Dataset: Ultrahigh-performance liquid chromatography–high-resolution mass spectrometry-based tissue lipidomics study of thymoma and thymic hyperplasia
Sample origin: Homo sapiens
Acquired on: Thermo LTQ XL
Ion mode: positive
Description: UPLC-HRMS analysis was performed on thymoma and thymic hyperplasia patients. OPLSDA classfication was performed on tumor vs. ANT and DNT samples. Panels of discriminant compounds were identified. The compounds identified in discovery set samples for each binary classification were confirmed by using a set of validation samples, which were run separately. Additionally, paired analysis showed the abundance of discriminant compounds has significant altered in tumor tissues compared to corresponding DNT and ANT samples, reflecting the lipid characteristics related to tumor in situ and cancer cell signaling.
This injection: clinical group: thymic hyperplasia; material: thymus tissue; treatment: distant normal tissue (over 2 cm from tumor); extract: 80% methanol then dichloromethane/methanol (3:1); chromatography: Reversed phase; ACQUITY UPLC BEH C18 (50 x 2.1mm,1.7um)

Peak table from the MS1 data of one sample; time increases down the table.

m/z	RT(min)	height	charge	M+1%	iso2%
572.368	0.93	1.3e4	1	26	-
1007.605	0.93	1.1e4	-	-	-
198.647	0.93	1.0e4	-	-	-
344.315	0.93	9.7e3	-	-	-
371.362	0.93	8.7e3	-	-	-
526.407	0.93	7.6e3	-	-	-
415.388	0.93	7.0e3	-	-	-
357.347	0.93	6.0e3	-	-	-
832.237	0.93	3.4e3	-	-	-
540.443	0.93	2.9e3	-	-	-
352.320	0.95	6.2e4	1	14	-
336.325	0.95	2.0e4	1	16	-
344.351	0.95	9.2e3	-	-	-
614.480	0.95	8.6e3	-	-	-
658.507	0.95	7.5e3	-	-	-
295.274	0.95	4.0e3	-	-	-
273.253	0.95	3.9e3	-	-	-
561.412	0.95	3.9e3	-	-	-
518.321	0.95	3.4e3	-	-	-
339.336	0.95	3.1e3	-	-	-
444.298	0.95	3.1e3	-	-	-
397.378	0.97	5.4e4	1	19	-
429.404	0.97	3.8e4	1	21	-
311.305	0.97	1.6e4	1	14	-
278.247	0.97	1.6e4	-	-	-
282.279	0.97	1.5e4	-	-	-
399.357	0.97	1.2e4	-	-	-
353.351	0.97	8.7e3	-	-	-
317.247	0.97	4.0e3	-	-	-
983.607	0.97	3.8e3	-	-	-
323.305	0.97	3.5e3	-	-	-
312.016	0.97	3.1e3	-	-	-
452.393	0.98	1.3e4	-	-	-
570.455	0.98	1.2e4	1	34	-
1009.621	0.98	9.2e3	-	-	-
1001.653	0.98	7.7e3	1	49	-
975.637	0.98	5.6e3	-	-	-
359.326	0.98	5.4e3	-	-	-
297.082	0.98	5.0e3	-	-	-
339.286	0.98	4.9e3	-	-	-
311.257	0.98	3.8e3	-	-	-
356.314	0.98	2.6e3	-	-	-
959.607	1.00	4.8e4	1	46	16
534.449	1.00	3.7e4	1	21	-
550.270	1.00	2.4e4	1	20	-
548.369	1.00	2.4e4	1	25	-
526.428	1.00	1.6e4	1	34	-
408.367	1.00	1.5e4	-	-	-
254.248	1.00	1.2e4	-	-	-
446.419	1.00	1.2e4	-	-	-
314.268	1.00	1.1e4	-	-	-
120.078	1.00	5.8e3	-	-	-
564.259	1.00	5.2e3	-	-	-
666.431	1.00	4.3e3	-	-	-
492.402	1.00	3.1e3	-	-	-
350.305	1.01	6.5e4	1	17	-
485.358	1.01	3.3e4	1	19	-
482.403	1.01	1.8e4	1	25	-
364.341	1.01	1.5e4	-	-	-
501.333	1.01	5.5e3	-	-	-
462.292	1.01	5.1e3	-	-	-
319.284	1.01	4.0e3	-	-	-
403.352	1.01	3.6e3	-	-	-
122.125	1.01	3.2e3	-	-	-
322.273	1.03	5.1e4	1	12	-
336.310	1.03	4.9e4	1	11	-
305.247	1.03	2.3e4	-	-	-
337.273	1.03	1.1e4	-	-	-
468.307	1.03	4.3e3	-	-	-
338.341	1.03	4.0e3	-	-	-
848.628	1.03	3.4e3	-	-	-
438.377	1.05	2.5e4	1	20	-
292.284	1.05	1.5e4	-	-	-
196.765	1.05	9.0e3	-	-	-
328.320	1.05	8.6e3	-	-	-
804.601	1.05	5.7e3	-	-	-
275.258	1.05	4.2e3	-	-	-
160.133	1.05	2.1e3	-	-	-
111.091	1.06	4.5e4	-	-	-
394.351	1.06	2.6e4	1	9	-
650.436	1.06	9.5e3	1	26	-
425.246	1.06	8.4e3	-	-	-
263.236	1.06	7.2e3	-	-	-
320.315	1.06	4.5e3	-	-	-
506.417	1.06	3.6e3	-	-	-
429.367	1.06	3.6e3	-	-	-
382.330	1.06	2.6e3	-	-	-
439.235	1.06	2.4e3	-	-	-
456.288	1.08	1.0e4	-	-	-
716.548	1.08	9.3e3	1	30	-
760.575	1.08	7.2e3	-	-	-
532.336	1.08	6.1e3	1	26	-
530.210	1.08	5.2e3	-	-	-
302.245	1.08	4.7e3	-	-	-
422.382	1.08	4.0e3	-	-	-
618.357	1.08	3.9e3	-	-	-
133.105	1.08	3.8e3	-	-	-
442.345	1.08	3.6e3	-	-	-
799.555	1.08	3.2e3	-	-	-
144.065	1.08	2.6e3	-	-	-
